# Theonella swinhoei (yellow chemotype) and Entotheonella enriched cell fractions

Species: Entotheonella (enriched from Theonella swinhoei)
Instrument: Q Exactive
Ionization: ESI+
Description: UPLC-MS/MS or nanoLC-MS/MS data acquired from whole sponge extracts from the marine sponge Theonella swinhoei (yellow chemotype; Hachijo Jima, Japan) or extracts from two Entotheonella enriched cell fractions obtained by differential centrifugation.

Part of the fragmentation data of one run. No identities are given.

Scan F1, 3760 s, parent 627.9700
175.1331 624
176.1366 80
201.1643 82
227.2006 999
228.2042 119
233.1746 307
291.2158 83
313.2733 157
325.2735 220
326.2776 75
327.2884 77
339.2893 111
355.3190 98
505.3325 76
551.5034 142
591.5340 97
593.5513 99
621.4200 99

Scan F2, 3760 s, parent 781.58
175.1329 198
233.1745 97
301.1408 107
389.2515 33
393.2971 999
413.2659 482
447.2932 38
505.3349 47
563.3767 45
621.4177 46
679.4597 50
737.5021 51

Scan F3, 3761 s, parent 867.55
191.1431 999
192.1465 129
313.2733 44
423.1183 45
479.1805 162
480.1837 64
549.2588 89
573.2216 78
605.3212 466
606.3249 209
607.3248 55
629.2849 170
630.2878 77
699.3629 178
700.3645 89
755.4254 544
756.4286 314
757.4307 92

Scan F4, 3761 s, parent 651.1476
135.1170 64
149.0236 139
157.1224 394
159.1381 71
173.1180 31
175.1330 999
176.1364 96
233.1745 447
234.1778 37
251.1852 66
291.2151 71
309.2264 65
313.2727 37
341.3044 31
343.0550 69
349.2548 62
367.2685 37

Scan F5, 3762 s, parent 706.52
149.0232 221
157.1223 411
175.1329 999
184.0727 148
227.2006 108
233.1743 350
249.1485 404
267.1591 191
316.3209 122
327.0774 573
328.0807 119
453.2187 431
454.2208 167
505.3351 115
579.3696 182
580.3616 108
621.4184 102
679.4570 157

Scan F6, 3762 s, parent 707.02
149.0235 167
157.1223 417
159.1379 97
175.1330 999
184.0734 141
227.1995 125
233.1745 419
249.1488 330
267.1588 177
291.2157 105
299.0612 94
313.2739 120
327.0776 447
328.0800 110
453.2191 326
454.2227 146
579.3688 159
591.4953 186

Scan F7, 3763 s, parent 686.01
149.0233 999
157.1223 363
167.0336 107
175.1329 795
233.1743 356
285.0084 120
299.0607 129
313.2732 265
341.3045 174
355.0693 118
359.0288 247
360.0285 103
447.2923 123
505.3316 115
551.5020 197
563.3724 102
621.4180 129
679.4593 117

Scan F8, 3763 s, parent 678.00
149.0235 195
157.1223 421
175.1329 999
233.1744 465
288.2890 149
383.0862 459
439.1485 636
440.1520 202
447.2911 146
495.2659 276
505.3361 149
509.2280 274
511.2421 260
551.3268 196
563.3767 157
565.2896 683
566.2941 298
621.4212 185

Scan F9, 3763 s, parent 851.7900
177.1640 70
184.0734 63
191.1791 55
233.1748 76
239.2366 200
247.2419 415
248.2454 91
265.2523 305
266.2560 96
282.2788 644
283.2826 154
284.2945 659
285.2973 102
313.2733 899
314.2768 233
551.5034 999
552.5067 463
553.5094 89

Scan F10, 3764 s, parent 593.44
123.1170 69
135.1167 39
149.0232 65
157.1225 109
175.1328 297
233.1742 115
239.0943 138
268.9772 35
285.0097 442
286.0081 94
299.0615 333
310.3101 212
313.2736 191
325.2729 134
355.0699 198
356.0694 64
591.3946 146
591.4933 999

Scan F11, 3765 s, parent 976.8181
71.0863 130
149.0233 999
150.0267 84
167.0339 119
313.2730 48

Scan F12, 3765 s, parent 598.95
291.2165 103
299.2576 138
313.2734 678
314.2760 106
325.2734 954
326.2761 276
327.2888 999
328.2931 187
337.2733 75
341.3049 197
367.2683 74
413.2656 158
551.5076 90
563.5453 230
564.5488 89
565.5197 852
579.5349 419
580.5366 207

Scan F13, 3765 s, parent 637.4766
133.0863 93
149.0233 316
157.1222 462
159.1380 90
175.1329 999
176.1362 108
233.1745 413
291.2165 102
294.2793 103
313.2734 158
389.2507 133
413.2654 102
447.2925 193
505.3348 219
525.1806 121
563.3762 160
581.2402 104
621.4188 193

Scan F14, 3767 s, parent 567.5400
123.1171 92
137.1325 49
239.2368 129
257.2474 79
313.2736 999
325.2733 37
551.5037 245

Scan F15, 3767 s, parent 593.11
135.1172 80
137.1323 55
149.0233 70
157.1223 296
175.1334 489
233.1750 215
239.0940 89
285.0098 440
286.0073 62
299.0626 281
310.3102 269
313.2733 156
325.2723 67
355.0710 290
356.0716 49
367.2721 52
591.3948 211
591.4930 999

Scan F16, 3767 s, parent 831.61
175.1329 999
176.1361 101
184.0735 637
225.0426 87
233.1747 518
285.0095 106
291.2161 126
299.0614 143
355.0700 117
359.0288 84
413.2663 291
441.2977 150
551.5054 82
563.3762 78
621.4167 90
679.4617 96
737.4955 100
795.5438 93

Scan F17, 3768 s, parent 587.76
123.1171 74
137.1325 40
239.2370 126
257.2473 61
313.2735 999
314.2769 231
551.5037 361
552.5067 164
553.5114 46

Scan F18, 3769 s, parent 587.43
123.1172 66
137.1328 36
239.2369 130
257.2476 60
313.2736 999
314.2769 238
551.5037 378
552.5065 164
553.5092 37

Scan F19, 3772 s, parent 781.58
175.1330 273
233.1747 141
262.2526 68
281.1718 34
301.1413 109
341.2124 50
393.2972 999
401.2109 211
402.2144 72
413.2660 480
458.2805 34
505.3358 33
563.3751 32
621.4180 37
679.4596 45
737.5059 38

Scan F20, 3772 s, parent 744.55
157.1224 414
175.1329 999
184.0735 362
225.0429 227
227.2005 197
233.1747 393
285.0091 417
299.0616 484
300.0619 243
301.0594 155
355.0698 305
359.0283 264
413.2663 293
563.3776 158
621.4189 149
631.3359 347
632.3381 161
737.5009 148

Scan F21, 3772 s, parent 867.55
191.1431 999
192.1463 138
313.2734 69
423.1178 57
479.1803 193
480.1836 61
549.2587 97
573.2220 84
605.3214 514
606.3246 215
607.3246 50
629.2847 191
630.2878 88
699.3627 192
700.3661 96
755.4257 585
756.4288 330
757.4296 101

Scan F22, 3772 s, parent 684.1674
149.0233 541
157.1223 401
159.1378 108
175.1329 999
176.1362 90
225.0430 116
233.1747 462
278.2846 104
285.0093 221
291.2172 116
296.2944 187
299.0621 129
314.3050 82
355.0696 153
359.0278 334
360.0279 108
563.3798 88
679.4575 95

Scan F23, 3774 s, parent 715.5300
149.0234 998
149.1325 154
157.1224 456
175.1331 999
187.0754 719
225.0427 153
225.0910 321
227.2006 654
233.1746 490
251.1065 155
285.0094 188
299.0614 251
355.0694 147
447.2920 233
505.3347 220
563.3759 218
621.4185 220
679.4591 249

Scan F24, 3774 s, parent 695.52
149.0234 814
157.0860 376
157.1223 373
167.0339 125
175.1329 999
176.1362 121
233.1746 471
291.2166 116
301.1412 156
389.2513 144
413.2661 506
414.2696 197
447.2933 184
505.3342 178
563.3769 188
621.4182 202
679.4610 165
693.5654 225

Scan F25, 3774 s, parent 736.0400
157.1224 450
174.9923 146
175.1331 999
184.0734 468
191.1067 510
225.0430 136
233.1530 532
233.1747 404
299.0613 153
303.2315 115
313.2737 285
381.2784 229
447.2932 174
505.3339 158
551.5026 150
563.3779 200
621.4169 200
679.4596 207

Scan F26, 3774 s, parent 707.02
149.0233 85
157.1223 231
175.1331 521
184.0733 90
203.1431 104
213.1276 95
221.1535 115
227.1999 74
233.1743 216
249.1483 999
250.1517 138
267.1589 564
268.1622 90
327.0775 226
453.2185 217
565.3447 75
579.3650 140
691.4836 69

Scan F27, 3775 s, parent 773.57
175.1330 999
184.0734 848
233.1747 481
291.2158 123
299.0606 104
383.2037 499
384.2062 128
389.2518 138
413.2664 226
447.2928 159
479.1844 116
505.3330 174
535.2430 279
536.2411 99
563.3744 172
621.4163 217
679.4597 214
737.5010 198

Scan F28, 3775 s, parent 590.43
135.1167 81
137.1322 66
149.0233 91
157.1217 184
175.1331 337
233.1737 90
239.2352 66
313.2436 61
313.2736 934
314.2766 999
315.2789 480
316.2817 85
335.2545 67
355.3199 193
413.2638 92
552.5023 73
553.5085 432
554.5068 79

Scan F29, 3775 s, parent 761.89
157.1224 339
175.1331 880
184.0735 999
225.0427 228
227.2005 577
233.1748 408
285.0090 178
299.0616 338
355.0695 177
359.0287 183
393.2978 440
415.1894 146
447.2923 165
505.3358 162
563.3795 168
621.4186 150
679.4617 195
737.5021 221

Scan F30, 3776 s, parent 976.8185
71.0863 132
149.0234 999
150.0266 85
167.0339 123
313.2734 54

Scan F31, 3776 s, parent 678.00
149.0233 178
157.1223 441
175.1329 999
233.1745 458
288.2892 164
383.0858 202
389.2517 138
439.1491 283
447.2929 168
495.2662 277
505.3336 205
509.2273 129
511.2424 187
551.3295 125
563.3759 169
565.2896 300
566.2937 139
621.4180 209

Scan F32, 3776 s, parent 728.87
157.1223 404
175.1329 999
223.0633 207
225.0428 409
233.1745 465
285.0093 419
299.0614 616
335.1825 309
355.0695 365
359.0280 383
389.2503 146
447.2921 207
505.3337 235
549.3127 289
563.3764 194
621.4180 222
675.4535 338
679.4601 206

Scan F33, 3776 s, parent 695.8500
149.0233 892
157.0861 463
157.1223 416
175.1329 999
233.1745 504
301.1407 211
311.2943 142
389.2509 319
413.2659 833
414.2696 260
447.2930 395
505.3345 402
563.3778 296
621.4185 457
622.4232 121
679.4594 345
680.4653 135
693.5614 239

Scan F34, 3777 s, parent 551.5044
55.0551 64
57.0344 172
57.0707 828
59.0500 999
67.0550 199
69.0707 188
71.0863 801
81.0705 314
83.0861 250
85.1018 467
87.0446 165
95.0861 610
97.1016 143
99.0810 71
109.1016 263
115.0757 82
117.0915 121
123.1170 79

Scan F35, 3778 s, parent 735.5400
157.1224 421
174.9923 176
175.1329 999
184.0734 588
191.1066 388
225.0433 161
233.1528 411
233.1745 419
299.0620 172
313.2734 727
381.2782 184
447.2918 158
505.3341 147
551.5032 400
552.5048 146
621.4177 171
677.4592 200
679.4609 150

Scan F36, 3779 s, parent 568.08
123.1172 84
137.1327 43
157.1224 32
175.1330 63
227.2006 60
239.2370 89
257.2476 79
313.2736 999
314.2771 141
325.2741 33
551.5040 149
552.5076 54

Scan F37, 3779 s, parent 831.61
175.1331 999
176.1363 108
184.0735 734
233.1747 474
285.0092 93
291.2162 125
299.0614 143
355.0700 107
359.0278 95
413.2662 405
441.2975 198
447.2932 110
505.3340 132
563.3765 124
621.4182 146
679.4628 123
737.5016 161
795.5457 134

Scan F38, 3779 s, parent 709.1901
149.0233 142
157.1224 381
159.1380 108
175.1331 999
176.1365 96
227.2013 89
233.1745 435
234.1781 81
249.1484 734
250.1523 147
267.1589 415
268.1627 86
291.2174 84
327.0772 90
453.2188 125
565.3468 131
591.4940 129
691.4810 101

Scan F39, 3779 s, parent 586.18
123.1171 60
227.2003 48
239.2369 107
257.2475 63
313.2735 999
314.2769 212
551.5031 332
552.5065 146

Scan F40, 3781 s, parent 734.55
157.1223 425
175.1330 999
184.0733 681
191.1069 227
225.0429 215
233.1529 197
233.1745 453
285.0085 162
299.0613 280
423.1713 197
424.1748 244
494.2536 178
549.3127 261
550.3162 714
551.3195 179
621.4164 171
676.4564 768
677.4583 244

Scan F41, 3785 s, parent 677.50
149.0234 198
157.1223 428
159.1378 105
175.1330 999
176.1361 95
233.1747 381
288.2898 171
291.2159 83
367.2678 88
383.0838 87
439.1477 175
447.2910 90
505.3329 141
511.2419 146
563.3752 118
565.2896 167
566.2910 82
621.4218 134

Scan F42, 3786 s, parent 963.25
221.0842 138
225.0428 351
239.0948 391
240.0954 70
281.0504 106
285.0092 322
286.0097 68
299.0614 999
300.0620 214
301.0595 69
342.9956 67
344.9759 229
355.0696 189
359.0281 745
360.0284 198
361.0262 76
415.0363 73
418.9947 68

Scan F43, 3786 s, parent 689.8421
149.0234 999
150.0268 126
157.1224 314
167.0339 125
175.1330 794
233.1747 385
301.1408 119
313.2739 133
327.0779 369
341.3048 157
413.2661 199
439.1500 133
439.2066 143
447.2925 99
453.2191 295
565.3440 215
579.3097 123
621.4182 115

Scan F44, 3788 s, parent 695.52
149.0233 984
157.0860 474
157.1223 437
159.1380 109
167.0339 171
175.1330 999
233.1747 494
291.2161 132
301.1411 172
389.2506 211
413.2661 506
414.2693 155
447.2925 246
505.3344 275
563.3757 241
621.4173 197
679.4612 229
693.5657 116

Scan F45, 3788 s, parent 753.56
157.1224 374
175.1329 999
176.1367 105
225.0427 142
227.2010 108
233.1747 478
285.0090 109
291.2161 118
299.0621 183
355.0690 89
359.0284 99
389.2506 150
447.2927 218
505.3359 184
563.3757 189
621.4187 210
679.4600 230
737.5021 182

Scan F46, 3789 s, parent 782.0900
167.0335 35
175.1329 322
225.0426 38
233.1747 162
291.2165 37
299.0610 54
301.1406 99
389.2513 46
393.2972 999
394.3004 91
413.2659 480
414.2695 43
447.2916 62
505.3348 59
563.3773 65
621.4178 76
679.4610 66
737.4994 63

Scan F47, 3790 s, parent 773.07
175.1330 561
176.1367 70
184.0735 999
233.1749 253
291.2166 68
299.0630 67
367.2668 35
383.2035 182
389.2484 77
413.2676 168
414.2701 71
447.2939 35
505.3317 87
535.2418 83
621.4186 80
679.4609 67
737.5039 73
738.5010 35

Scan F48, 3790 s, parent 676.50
149.0235 467
150.0268 74
157.1223 409
159.1381 70
175.1330 999
176.1364 96
233.1744 408
234.1782 90
284.2948 75
288.2891 179
291.2156 80
389.2496 95
439.1490 76
447.2935 155
505.3321 105
563.3752 158
565.2922 110
621.4181 109

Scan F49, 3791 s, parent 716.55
149.0234 972
149.1323 294
157.1223 307
161.1323 201
175.1332 929
187.0754 473
225.0909 866
226.0954 177
227.1068 371
227.2004 526
233.1746 398
237.1277 446
239.1077 195
251.1067 335
279.1375 277
317.1897 999
318.1929 281
319.1670 180

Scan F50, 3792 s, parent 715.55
149.0233 719
149.1324 250
157.1223 290
161.1323 189
175.1332 784
187.0753 489
209.0961 199
225.0908 901
227.1060 300
227.2003 470
233.1746 371
237.1271 480
251.1062 284
279.1376 283
299.0620 199
317.1897 999
318.1935 247
319.1682 178

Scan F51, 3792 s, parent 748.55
157.1223 85
175.1330 249
184.0734 236
233.1746 119
367.1089 57
401.2106 34
423.1716 129
424.1751 38
493.2497 87
549.3128 506
550.3165 205
551.3195 34
619.3919 91
620.3956 39
675.4534 999
676.4567 527
677.4595 122
679.4591 34

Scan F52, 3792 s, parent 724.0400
157.1224 447
175.1330 999
233.1746 453
285.0088 190
299.0615 268
327.0779 206
389.2507 200
413.2664 228
447.2917 238
453.2177 335
505.3344 262
563.3773 231
579.3599 425
580.3640 256
621.4181 221
679.4581 228
705.4997 303
706.5052 178

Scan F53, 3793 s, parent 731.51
175.1332 128
225.0427 130
285.0095 125
299.0616 179
355.0696 104
359.0287 97
367.1091 250
423.1718 427
424.1759 111
493.2502 290
494.2545 104
549.3130 999
550.3166 389
619.3917 188
620.3959 90
675.4537 967
676.4570 516
677.4609 110

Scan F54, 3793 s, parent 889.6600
167.0556 208
175.1330 309
184.0735 342
225.0428 250
239.0947 230
285.0096 312
299.0615 387
359.0282 537
503.2448 186
515.2437 287
531.2391 999
532.2425 470
549.2489 306
559.2342 530
560.2371 263
591.2600 682
592.2634 369
609.2700 314

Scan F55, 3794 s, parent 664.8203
149.0233 131
157.1222 399
175.1329 999
176.1362 103
177.1637 135
225.0427 92
233.1743 436
280.2634 107
285.0092 127
311.2935 220
359.0279 418
439.2029 141
447.2906 99
495.2660 368
496.2689 191
505.3345 102
563.3779 112
621.4207 109

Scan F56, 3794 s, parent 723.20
157.1223 411
175.1330 999
176.1364 114
184.0732 125
233.1748 455
285.0097 130
299.0616 214
327.0777 262
447.2920 112
453.2188 475
454.2222 153
505.3336 125
579.3598 619
580.3638 276
621.4183 128
679.4630 128
705.5002 388
706.5027 212

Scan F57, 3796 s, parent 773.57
175.1329 766
176.1361 64
184.0733 999
225.0430 63
233.1746 365
291.2172 93
299.0612 71
309.2274 71
383.2046 132
413.2658 136
447.2917 66
505.3334 89
535.2368 82
563.3777 64
621.4186 71
661.4456 90
679.4619 78
737.4998 89

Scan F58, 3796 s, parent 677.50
149.0234 250
157.1222 407
159.1377 98
175.1329 999
176.1363 94
233.1746 477
234.1778 72
288.2895 241
291.2141 92
389.2510 125
393.2987 78
447.2922 214
505.3337 227
511.2442 115
563.3765 215
565.2923 95
621.4187 217
622.4224 81

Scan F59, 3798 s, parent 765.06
159.1380 113
167.0340 124
175.1329 999
176.1366 100
184.0734 581
225.0424 97
233.1746 376
299.0616 109
327.0775 162
375.1977 102
393.2974 254
394.3014 122
453.2185 304
454.2236 97
579.3597 456
580.3630 135
705.4988 222
706.5032 154

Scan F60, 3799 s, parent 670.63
149.0233 999
157.1223 118
167.0339 99
175.1330 286
227.2002 276
233.1745 137
266.2836 77
278.2841 316
279.2676 83
285.0088 67
296.2946 631
297.2983 146
314.3053 221
341.3050 89
359.0282 64
634.6127 99
652.6229 110
653.6275 70
